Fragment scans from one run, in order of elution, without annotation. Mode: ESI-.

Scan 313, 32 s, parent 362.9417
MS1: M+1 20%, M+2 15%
mass/charge = 79.960,80.981,174.968,268.958,305.211,311.168,319.226
rel. int. = 4,6,100,38,3,6,13

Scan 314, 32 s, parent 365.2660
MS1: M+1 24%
mass/charge = 59.014,61.990,79.961,96.960,174.966,176.966,253.084,268.953,270.943,270.962,283.265,305.216,319.226,365.263
rel. int. = 7,3,3,4,7,7,3,3,3,4,100,3,4,3

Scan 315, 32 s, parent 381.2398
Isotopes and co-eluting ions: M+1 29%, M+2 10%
mass/charge = 59.016,75.008,80.965,96.958,119.050,119.945,190.945,192.936,265.144,267.269,283.267,286.911,293.089,297.150,305.209,323.157,365.222,365.260,365.335
rel. int. = 7,2,2,12,2,2,2,5,2,2,100,2,2,2,2,2,2,2,2

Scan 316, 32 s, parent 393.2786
mass/charge = 59.015,61.988,68.999,93.037,96.964,112.986,183.004,205.920,205.938,217.000,255.226,283.255,284.254,297.154,298.962,299.905,309.164,311.166,311.181,311.290,319.223,381.218,381.227,381.306
rel. int. = 50,50,33,33,67,33,17,50,33,17,17,67,17,17,17,67,17,50,100,50,83,33,33,17

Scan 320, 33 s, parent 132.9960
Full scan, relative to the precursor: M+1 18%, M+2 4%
mass/charge = 59.016,60.975,102.933,115.917
rel. int. = 50,100,50,50

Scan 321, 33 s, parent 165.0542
mass/charge = 47.966,59.967,61.984,65.995,74.990,77.038,82.954,91.017,92.026,93.036,108.020,120.020,121.031,149.006
rel. int. = 20,20,20,20,80,20,100,20,80,100,20,20,40,100

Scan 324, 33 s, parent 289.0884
mass/charge = 59.016,61.983,68.996,76.969,79.955,93.035,96.958,100.926,112.990,138.067,167.144,179.109,184.051,194.913,195.136,241.068,241.077,248.005,248.018,270.067,271.082,289.088
rel. int. = 18,9,18,9,9,26,9,9,26,18,9,18,18,26,18,26,9,9,18,100,44,44

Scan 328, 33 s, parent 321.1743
mass/charge = 59.014,61.988,71.015,79.953,80.966,81.950,96.955,111.077,119.951,128.143,141.018,154.062,167.144,172.138,179.113,182.053,195.115,195.142,236.093,239.117,297.152,305.071,305.216
rel. int. = 6,9,6,9,100,3,12,3,6,3,3,12,6,6,3,3,3,54,21,3,3,3,44

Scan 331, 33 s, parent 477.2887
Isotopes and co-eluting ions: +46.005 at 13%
mass/charge = 59.014,79.958,80.965,96.951,132.996,151.007,221.074,246.044,283.258,297.229,297.249,325.181,325.196,326.177,355.190,371.054,375.256,395.389,407.392,408.298,417.250,477.289
rel. int. = 27,14,7,7,100,34,7,7,7,7,7,14,27,7,7,7,27,14,7,7,7,7

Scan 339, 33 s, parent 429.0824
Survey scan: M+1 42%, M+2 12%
mass/charge = 93.035,100.933,271.078,272.085,371.065,372.051,388.252,429.081
rel. int. = 9,5,21,17,17,2,100,29

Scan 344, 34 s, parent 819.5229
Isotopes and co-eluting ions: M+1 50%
mass/charge = 281.246,283.246,327.229,773.532,774.545,819.521
rel. int. = 8,1,5,44,3,100

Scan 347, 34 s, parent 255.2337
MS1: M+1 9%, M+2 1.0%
mass/charge = 237.222,255.233
rel. int. = 2,100

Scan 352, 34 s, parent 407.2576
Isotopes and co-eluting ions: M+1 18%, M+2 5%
mass/charge = 68.996,78.958,94.991,104.973,110.987,112.987,167.009,237.226,239.237,283.262,375.239,388.255,407.256
rel. int. = 2,54,2,3,64,4,100,2,55,7,5,42,76

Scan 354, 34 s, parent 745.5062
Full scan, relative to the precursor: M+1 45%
mass/charge = 59.015,253.219,255.233,256.240,279.230,281.251,282.256,283.243,327.234,389.208,417.285,436.271,480.311,481.310,745.516
rel. int. = 2,7,5,2,1,16,6,1,6,1,1,1,1,1,100

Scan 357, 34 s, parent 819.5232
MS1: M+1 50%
mass/charge = 61.991,281.251,282.249,283.241,327.234,328.239,744.561,745.558,746.571,747.524,760.531,773.536,774.537,819.521
rel. int. = 2,14,5,2,8,1,4,52,1,2,1,58,7,100

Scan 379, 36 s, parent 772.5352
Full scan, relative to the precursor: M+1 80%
mass/charge = 281.246,282.256,283.248,327.232,328.241,444.287,462.299,506.325,764.527,770.569,772.536
rel. int. = 25,5,6,33,1,1,6,1,1,37,100

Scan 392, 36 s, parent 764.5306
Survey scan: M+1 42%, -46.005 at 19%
mass/charge = 227.204,255.230,259.244,281.249,283.260,301.223,303.233,304.230,327.231,328.234,329.248,452.263,478.290,480.317,500.272,688.487,690.502,691.503,691.543,740.521,762.508
rel. int. = 10,10,3,25,2,12,100,5,10,5,7,2,8,3,3,10,66,5,2,3,32

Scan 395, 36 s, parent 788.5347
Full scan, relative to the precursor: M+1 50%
mass/charge = 82.957,227.204,229.197,253.219,281.246,282.260,283.243,284.242,303.229,327.229,328.236,329.250,355.254,464.316,478.293,524.289,700.526,701.530,714.504,715.522,756.502,764.519,766.537,767.529,767.564,774.529,775.515,775.550,788.533
rel. int. = 2,1,1,8,19,1,10,2,1,51,2,3,2,1,4,1,12,2,41,4,1,1,11,1,1,37,2,3,100

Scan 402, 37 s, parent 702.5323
mass/charge = 201.119,227.202,228.204,239.200,241.214,253.216,254.219,255.235,256.230,267.235,269.237,281.242,282.251,283.258,438.266,452.260,464.313,466.283,466.311,466.329,480.308,688.461,688.509,689.490,690.494,690.583,691.425,691.507,700.306,702.535
rel. int. = 2,18,2,2,4,51,2,18,2,5,2,3,2,2,2,2,2,2,2,5,2,5,6,2,29,2,2,2,2,100

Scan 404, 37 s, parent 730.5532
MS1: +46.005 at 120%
mass/charge = 59.011,78.958,227.202,241.227,242.215,253.221,254.210,254.219,255.237,257.223,267.230,269.246,281.246,282.253,301.218,303.231,303.246,436.279,448.312,466.326,474.319,480.302,492.303,492.315,492.353,506.322,646.394,646.472,690.487,702.532,702.558,720.488,720.530,721.496,728.252,730.544
rel. int. = 1,1,2,5,1,6,1,1,24,2,14,3,22,3,21,1,1,3,1,2,1,1,2,1,1,1,1,1,1,4,5,34,11,3,1,100

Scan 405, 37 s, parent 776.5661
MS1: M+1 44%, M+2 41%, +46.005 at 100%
mass/charge = 59.015,61.985,227.202,241.210,253.221,255.233,267.237,269.246,281.249,283.236,295.225,303.226,327.229,328.236,329.243,357.282,466.289,466.332,702.532,703.538,716.522,717.516,720.488,720.526,721.515,730.544,731.509,731.544,731.578,758.536,776.556
rel. int. = 3,3,2,2,13,5,8,3,6,2,3,2,4,3,4,5,2,3,100,12,4,2,4,3,2,29,2,9,3,3,48

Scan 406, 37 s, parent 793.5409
mass/charge = 61.989,253.219,329.248,702.543,703.526,716.522,716.552,718.547,719.527,730.548,743.545,744.542,776.564,777.555,793.540
rel. int. = 100,3,2,19,2,8,3,2,14,6,2,3,11,2,31

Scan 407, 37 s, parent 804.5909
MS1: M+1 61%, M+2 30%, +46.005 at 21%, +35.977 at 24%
mass/charge = 59.013,61.990,241.214,255.233,267.232,281.251,702.532,716.530,719.538,722.500,730.548,731.574,744.549,776.544,776.587,793.544,793.615,794.530,804.594
rel. int. = 4,9,2,5,4,6,3,3,7,2,100,5,5,3,3,18,2,2,14

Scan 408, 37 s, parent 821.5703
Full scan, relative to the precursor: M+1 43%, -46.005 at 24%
mass/charge = 61.989,281.246,730.533,744.549,747.566,771.567,793.524,804.566,821.566
rel. int. = 100,3,18,7,9,4,4,3,68

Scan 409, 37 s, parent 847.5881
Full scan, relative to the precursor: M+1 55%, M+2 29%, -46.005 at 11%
mass/charge = 61.988,281.244,730.556,744.557,745.562,746.560,747.562,770.545,770.572,771.564,772.579,773.579,774.568,821.558,822.569,847.581
rel. int. = 100,4,5,5,2,2,10,5,6,2,3,26,2,39,4,63

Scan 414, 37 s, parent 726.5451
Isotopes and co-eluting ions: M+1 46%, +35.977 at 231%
mass/charge = 61.985,142.954,227.206,253.223,253.243,254.204,267.232,277.201,279.226,281.249,282.244,291.221,305.246,307.257,307.277,374.241,436.274,436.294,444.282,462.281,462.293,462.317,463.303,490.335,620.400,620.431,621.419,634.407,652.456,664.409,672.262,672.445,672.507,673.476,673.520,726.555
rel. int. = 4,2,4,23,2,2,2,2,4,54,5,2,2,5,2,4,2,5,4,4,4,7,4,2,2,4,2,2,2,2,2,3,25,2,5,100

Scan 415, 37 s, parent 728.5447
mass/charge = 61.988,140.011,168.041,180.040,239.198,241.221,253.219,254.215,255.228,267.191,267.237,268.223,279.228,280.225,281.246,282.254,283.267,291.226,306.253,307.267,309.288,446.295,462.290,464.277,464.295,466.284,478.287,492.334,492.362,646.437,672.492,672.543,676.543,726.498,726.536,728.549
rel. int. = 1,1,1,2,1,2,19,1,6,1,14,1,6,1,52,5,2,1,1,2,1,2,4,2,4,2,5,1,1,1,2,2,2,5,35,100

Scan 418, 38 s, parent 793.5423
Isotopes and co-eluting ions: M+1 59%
mass/charge = 61.988,253.221,705.548,716.527,719.531,719.584,743.542,744.565,779.570,793.548
rel. int. = 100,2,3,9,8,2,2,4,6,37

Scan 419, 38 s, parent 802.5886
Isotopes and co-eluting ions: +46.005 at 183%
mass/charge = 59.019,61.988,253.217,255.231,281.244,282.244,304.235,327.227,329.250,645.458,705.534,716.519,716.557,717.512,719.546,720.538,728.556,729.535,729.562,742.531,742.561,743.515,743.584,744.519,744.557,745.535,779.508,779.547,793.477,793.536,794.534
rel. int. = 4,23,6,6,8,4,4,6,6,8,4,15,6,8,23,4,100,6,8,4,4,4,4,6,6,4,4,4,8,76,8

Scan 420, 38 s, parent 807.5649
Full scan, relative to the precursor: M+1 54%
mass/charge = 61.990,281.249,327.234,328.229,635.420,662.454,716.504,719.531,722.508,726.286,728.549,729.543,729.573,730.545,730.583,732.536,733.514,733.533,733.609,747.539,793.489,793.536,793.600,802.483,802.587,807.558
rel. int. = 100,7,3,3,3,3,3,4,4,3,26,4,3,5,4,3,3,5,5,3,4,13,4,4,7,27

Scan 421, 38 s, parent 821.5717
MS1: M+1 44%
mass/charge = 61.989,744.557,747.566,807.499,807.578,807.602,821.570
rel. int. = 100,11,7,2,2,2,60

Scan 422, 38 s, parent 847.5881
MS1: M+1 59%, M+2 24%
mass/charge = 61.988,142.961,281.251,744.565,746.552,747.570,770.573,771.591,772.567,773.579,774.565,807.507,807.534,821.450,821.566,822.578,822.610,829.427,847.582
rel. int. = 100,2,3,9,2,6,12,3,3,13,2,2,3,2,43,5,3,2,61

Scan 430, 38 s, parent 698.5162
mass/charge = 253.217,279.233,687.544,688.539
rel. int. = 6,4,100,6

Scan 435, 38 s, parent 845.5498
mass/charge = 59.014,61.988,84.950,112.984,142.957,144.957,281.246,282.256,687.552,688.528,768.554,770.573,771.580,772.575,786.534,786.554,842.472,842.492,842.557,845.537
rel. int. = 3,21,3,3,14,3,9,9,26,3,18,10,100,5,3,3,4,3,3,15

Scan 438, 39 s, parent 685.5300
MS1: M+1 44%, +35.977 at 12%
mass/charge = 59.012,78.962,168.042,281.253,683.376,685.538
rel. int. = 1,2,2,1,1,100

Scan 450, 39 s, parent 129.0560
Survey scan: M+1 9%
mass/charge = 79.960
rel. int. = 100

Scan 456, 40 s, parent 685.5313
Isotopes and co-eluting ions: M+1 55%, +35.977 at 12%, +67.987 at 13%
mass/charge = 61.991,78.954,168.039,253.212,253.228,659.431,659.510,660.477,660.524,683.358,685.530
rel. int. = 1,1,5,1,1,1,34,1,2,2,100

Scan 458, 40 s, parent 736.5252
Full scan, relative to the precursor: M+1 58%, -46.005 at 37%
mass/charge = 45.997,61.989,227.197,255.228,301.213,303.236,304.235,436.277,648.503,658.475,659.499,660.506,661.536,662.472,662.523,663.460,673.516,673.542,685.486,685.526,686.535,686.572,687.548,722.508,723.521
rel. int. = 3,100,6,3,6,39,3,5,3,3,33,5,3,27,15,3,3,3,3,22,13,3,29,52,8

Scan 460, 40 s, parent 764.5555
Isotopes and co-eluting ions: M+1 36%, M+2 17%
mass/charge = 61.988,255.228,281.249,301.213,303.231,687.540,688.528,690.513,744.553,745.562,764.554
rel. int. = 86,4,9,2,7,38,3,8,27,3,100

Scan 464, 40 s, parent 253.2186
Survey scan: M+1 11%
mass/charge = 59.016,79.960,89.019,96.960,111.011,157.120,157.131
rel. int. = 50,50,50,50,50,100,100

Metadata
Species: Homo sapiens
Mass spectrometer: ABI Sciex 6600 TripleTOF
Study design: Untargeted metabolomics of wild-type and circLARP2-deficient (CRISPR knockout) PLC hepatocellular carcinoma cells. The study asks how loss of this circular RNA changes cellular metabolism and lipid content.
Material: Cultured cells
Genotype: wild type
Strain: PLC/PRF/5 (PLC) hepatocellular carcinoma cell line
Run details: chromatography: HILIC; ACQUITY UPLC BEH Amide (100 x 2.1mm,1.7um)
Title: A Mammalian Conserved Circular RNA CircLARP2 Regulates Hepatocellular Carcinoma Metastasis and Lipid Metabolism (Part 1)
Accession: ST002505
